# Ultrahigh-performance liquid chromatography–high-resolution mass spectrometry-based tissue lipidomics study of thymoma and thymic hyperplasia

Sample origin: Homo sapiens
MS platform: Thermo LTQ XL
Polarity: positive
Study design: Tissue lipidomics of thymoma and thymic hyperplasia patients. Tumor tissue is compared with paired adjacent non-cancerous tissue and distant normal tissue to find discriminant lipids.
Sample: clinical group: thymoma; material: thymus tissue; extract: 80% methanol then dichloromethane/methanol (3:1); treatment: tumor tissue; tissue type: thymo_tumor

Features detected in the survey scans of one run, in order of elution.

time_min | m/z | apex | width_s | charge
1.54 | 747.532 | 7.7e4 | 6 | 2
1.54 | 456.403 | 2.2e4 | 6 | 1
1.56 | 770.595 | 8.2e3 | 6 | 1
1.58 | 684.200 | 5.7e3 | 64 | -
1.60 | 145.169 | 6.8e4 | 58 | -
1.60 | 356.326 | 1.2e4 | 7 | -
1.60 | 158.117 | 7.5e3 | 12 | -
1.61 | 382.341 | 9.4e3 | 9 | 1
1.65 | 113.107 | 5.5e4 | 18 | -
1.65 | 221.060 | 5.8e3 | 17 | -
1.67 | 116.143 | 2.6e4 | 23 | -
1.67 | 103.122 | 1.7e4 | 18 | -
1.67 | 324.216 | 1.3e4 | 13 | -
1.67 | 726.569 | 1.1e4 | 7 | 1
1.67 | 143.154 | 9.4e3 | 13 | -
1.67 | 530.345 | 5.6e3 | 16 | -
1.69 | 436.341 | 2.7e4 | 17 | -
1.74 | 565.565 | 4.8e4 | 6 | 1
1.74 | 447.324 | 1.6e4 | 5 | 1
1.74 | 355.330 | 1.5e4 | 6 | 1
1.76 | 196.807 | 7.5e3 | 8 | -
1.76 | 387.267 | 7.4e3 | 6 | -
1.76 | 450.377 | 6.2e3 | 6 | -
1.76 | 284.288 | 5.6e3 | 6 | -
1.78 | 306.276 | 8.1e3 | 6 | -
1.78 | 1130.034 | 5.9e3 | 4 | -
1.78 | 492.351 | 5.7e3 | 6 | -
1.80 | 524.450 | 7.1e4 | 6 | 1
1.80 | 301.321 | 5.8e4 | 7 | 1
1.80 | 1168.846 | 3.1e4 | 7 | 1
1.80 | 460.319 | 7.5e3 | 10 | 1
1.80 | 615.576 | 6.5e3 | 5 | -
1.80 | 329.351 | 6.1e3 | 10 | -
1.82 | 332.291 | 4.0e4 | 6 | 1
1.82 | 591.580 | 3.6e4 | 10 | 1
1.82 | 945.812 | 8.0e3 | 5 | 1
1.82 | 1182.064 | 7.9e3 | 5 | 1
1.82 | 1156.049 | 6.2e3 | 5 | 1
1.82 | 536.369 | 6.0e3 | 6 | -
1.82 | 653.573 | 5.7e3 | 5 | 1
1.83 | 283.274 | 3.4e4 | 6 | 1
1.83 | 641.592 | 8.8e3 | 7 | 1
1.83 | 578.415 | 7.5e3 | 7 | 1
1.85 | 682.543 | 1.1e4 | 8 | 1
1.85 | 486.334 | 1.1e4 | 13 | -
1.85 | 473.339 | 6.7e3 | 10 | -
1.87 | 355.367 | 4.9e4 | 11 | 1
1.87 | 1124.821 | 4.0e4 | 7 | 1
1.87 | 522.201 | 1.1e4 | 7 | 1
1.89 | 480.424 | 6.7e4 | 5 | 1
1.89 | 196.811 | 6.9e3 | 12 | -
1.92 | 1080.795 | 5.2e4 | 9 | 1
1.96 | 436.398 | 4.1e4 | 7 | 1
1.96 | 464.428 | 6.6e3 | 9 | 1
2.00 | 638.517 | 1.2e4 | 9 | 1
2.00 | 122.096 | 8.5e3 | 55 | -
2.00 | 416.372 | 6.5e3 | 11 | 1
2.00 | 371.314 | 6.0e3 | 9 | -
2.00 | 536.368 | 6.0e3 | 5 | -
2.00 | 388.340 | 5.6e3 | 9 | -
2.01 | 747.588 | 1.4e4 | 5 | 1
2.03 | 741.580 | 5.7e4 | 7 | 1
2.03 | 489.334 | 3.0e4 | 10 | 1
2.03 | 372.292 | 2.9e4 | 7 | 1
2.03 | 563.256 | 1.1e4 | 11 | 1
2.03 | 763.561 | 9.2e3 | 7 | 1
2.03 | 741.635 | 7.1e3 | 8 | -
2.03 | 112.075 | 6.2e3 | 18 | -
2.05 | 429.278 | 6.0e4 | 9 | 1
2.05 | 742.634 | 3.5e4 | 8 | 1
2.05 | 376.341 | 2.3e4 | 9 | 1
2.05 | 769.668 | 1.3e4 | 9 | -
2.07 | 392.372 | 2.5e4 | 8 | 1
2.07 | 475.282 | 7.5e3 | 10 | -
2.07 | 420.403 | 7.3e3 | 8 | -
2.07 | 196.806 | 5.9e3 | 7 | -
2.09 | 368.424 | 4.3e4 | 9 | 1
2.11 | 506.418 | 1.3e4 | 8 | 1
2.11 | 478.387 | 9.2e3 | 8 | 1
2.11 | 105.415 | 7.9e3 | 6 | -
2.11 | 300.271 | 5.6e3 | 7 | -
2.12 | 132.101 | 8.8e4 | 7 | -
2.16 | 355.331 | 5.7e3 | 8 | -
2.18 | 461.362 | 4.2e4 | 7 | 2
2.18 | 114.091 | 1.1e4 | 209 | -
2.18 | 100.523 | 1.0e4 | 7 | -
2.20 | 186.043 | 1.9e4 | 151 | -
2.20 | 594.491 | 1.2e4 | 8 | 1
2.22 | 132.101 | 8.8e4 | 6 | -
2.22 | 125.985 | 7.4e3 | 76 | -
2.24 | 460.267 | 1.5e4 | 60 | -
2.26 | 439.424 | 2.3e4 | 8 | 1
2.28 | 151.096 | 1.2e4 | 136 | -
2.30 | 174.160 | 8.1e4 | 79 | -
2.30 | 113.107 | 7.0e4 | 31 | -
2.30 | 115.122 | 5.9e4 | 44 | -
2.30 | 431.177 | 1.9e4 | 8 | 1
2.31 | 962.669 | 4.1e4 | 9 | 1
2.31 | 566.174 | 2.6e4 | 9 | 1
2.31 | 934.636 | 2.1e4 | 8 | 1
2.39 | 132.101 | 9.0e4 | 6 | -
2.39 | 240.180 | 7.5e3 | 46 | -
2.41 | 504.357 | 6.8e3 | 7 | 1
2.43 | 151.061 | 5.7e3 | 42 | -
2.45 | 702.211 | 2.2e4 | 9 | 1
2.47 | 111.091 | 5.2e4 | 75 | -
2.47 | 130.086 | 2.0e4 | 241 | -
2.47 | 730.241 | 1.0e4 | 9 | 1
2.47 | 212.149 | 9.0e3 | 213 | -
2.49 | 550.465 | 7.7e3 | 8 | 1
2.52 | 184.180 | 1.1e4 | 48 | -
2.54 | 132.101 | 8.7e4 | 9 | -
2.54 | 113.107 | 6.9e4 | 14 | -
2.56 | 174.160 | 8.1e4 | 21 | -
2.62 | 113.107 | 7.1e4 | 12 | -
2.62 | 115.122 | 5.7e4 | 12 | 1
2.64 | 138.054 | 9.8e3 | 62 | -
2.70 | 410.316 | 4.8e4 | 8 | 1
2.72 | 167.012 | 2.4e4 | 147 | -
2.73 | 240.268 | 3.2e4 | 9 | 1
2.73 | 283.299 | 1.4e4 | 10 | 1
2.73 | 241.252 | 1.4e4 | 9 | -
2.75 | 516.424 | 5.5e4 | 8 | 1
2.75 | 488.392 | 7.5e3 | 16 | -
2.79 | 113.107 | 6.8e4 | 6 | -
2.79 | 111.091 | 5.0e4 | 17 | -
2.79 | 266.284 | 6.1e3 | 8 | -
2.81 | 464.371 | 8.2e3 | 40 | -
2.87 | 184.073 | 1.2e4 | 120 | -
2.87 | 774.561 | 7.4e3 | 11 | 1
2.91 | 475.355 | 2.1e4 | 9 | 1
2.91 | 800.577 | 8.8e3 | 9 | 1
2.91 | 415.298 | 6.3e3 | 8 | -
2.93 | 489.220 | 9.9e3 | 10 | -
2.95 | 649.659 | 6.6e4 | 7 | 1
2.95 | 312.325 | 4.0e4 | 7 | 1
2.95 | 355.367 | 1.5e4 | 8 | 1
2.95 | 623.641 | 7.1e3 | 8 | 1
2.95 | 796.545 | 6.9e3 | 11 | 1
2.96 | 304.299 | 6.5e3 | 58 | -
2.98 | 115.122 | 5.7e4 | 6 | -
2.98 | 463.366 | 7.7e3 | 10 | -
3.00 | 383.398 | 3.5e4 | 10 | 1
3.00 | 580.512 | 7.9e3 | 10 | 1
3.00 | 799.565 | 6.4e3 | 20 | -
3.06 | 118.086 | 9.1e4 | 20 | -
3.08 | 113.107 | 7.3e4 | 7 | -
3.08 | 125.107 | 2.7e4 | 221 | -
3.10 | 174.160 | 8.0e4 | 33 | -
3.10 | 145.169 | 7.1e4 | 21 | -
3.10 | 115.122 | 6.2e4 | 8 | -
3.10 | 111.091 | 5.5e4 | 22 | -
3.10 | 536.486 | 1.6e4 | 9 | 1
3.10 | 143.154 | 1.5e4 | 187 | -
3.16 | 110.059 | 1.6e4 | 222 | -
3.20 | 145.169 | 6.2e4 | 7 | -
3.21 | 104.070 | 2.8e4 | 317 | -
3.21 | 596.220 | 5.8e3 | 9 | 1
3.23 | 670.466 | 6.5e4 | 9 | 1
3.23 | 642.434 | 2.1e4 | 9 | 1
3.25 | 464.429 | 6.5e4 | 8 | 1
3.25 | 424.332 | 1.6e4 | 8 | 1
3.27 | 492.460 | 2.4e4 | 8 | 1
3.29 | 132.101 | 8.4e4 | 13 | -
3.31 | 113.107 | 7.3e4 | 8 | -
3.33 | 171.149 | 4.3e4 | 142 | -
3.33 | 100.111 | 2.3e4 | 223 | -
3.33 | 100.075 | 5.6e3 | 55 | -
3.35 | 174.160 | 8.2e4 | 8 | -
3.35 | 145.169 | 7.1e4 | 10 | -
3.35 | 698.496 | 1.1e4 | 12 | 1
3.35 | 800.576 | 6.4e3 | 16 | -
3.37 | 116.106 | 1.7e4 | 218 | -
3.39 | 195.122 | 1.8e4 | 242 | -
3.41 | 516.424 | 1.9e4 | 12 | 1
3.43 | 420.403 | 4.0e4 | 9 | 1
3.43 | 448.434 | 3.1e4 | 7 | 1
3.47 | 157.133 | 6.5e3 | 84 | -
3.51 | 117.138 | 4.1e4 | 221 | 1
3.51 | 126.054 | 1.1e4 | 188 | -
3.52 | 132.101 | 8.8e4 | 16 | -
3.52 | 141.113 | 1.5e4 | 201 | -
3.54 | 115.122 | 5.9e4 | 14 | -
3.54 | 139.122 | 2.2e4 | 196 | -
3.58 | 798.562 | 2.1e4 | 14 | 1
3.58 | 404.408 | 6.9e3 | 8 | 1
3.58 | 376.377 | 5.9e3 | 7 | -
3.64 | 113.107 | 7.1e4 | 12 | -
3.68 | 115.122 | 5.5e4 | 9 | -
3.68 | 641.192 | 6.7e3 | 14 | -
3.72 | 174.160 | 8.3e4 | 8 | -
3.72 | 824.577 | 1.5e4 | 16 | 1
3.74 | 640.192 | 1.3e4 | 14 | -
3.76 | 556.527 | 6.0e3 | 9 | 1
3.76 | 531.348 | 5.6e3 | 163 | -
3.78 | 592.467 | 9.1e3 | 14 | 1
3.82 | 111.091 | 5.2e4 | 57 | -
3.82 | 141.138 | 7.3e3 | 117 | -
3.84 | 132.101 | 9.0e4 | 14 | -
3.87 | 214.089 | 1.0e4 | 212 | -
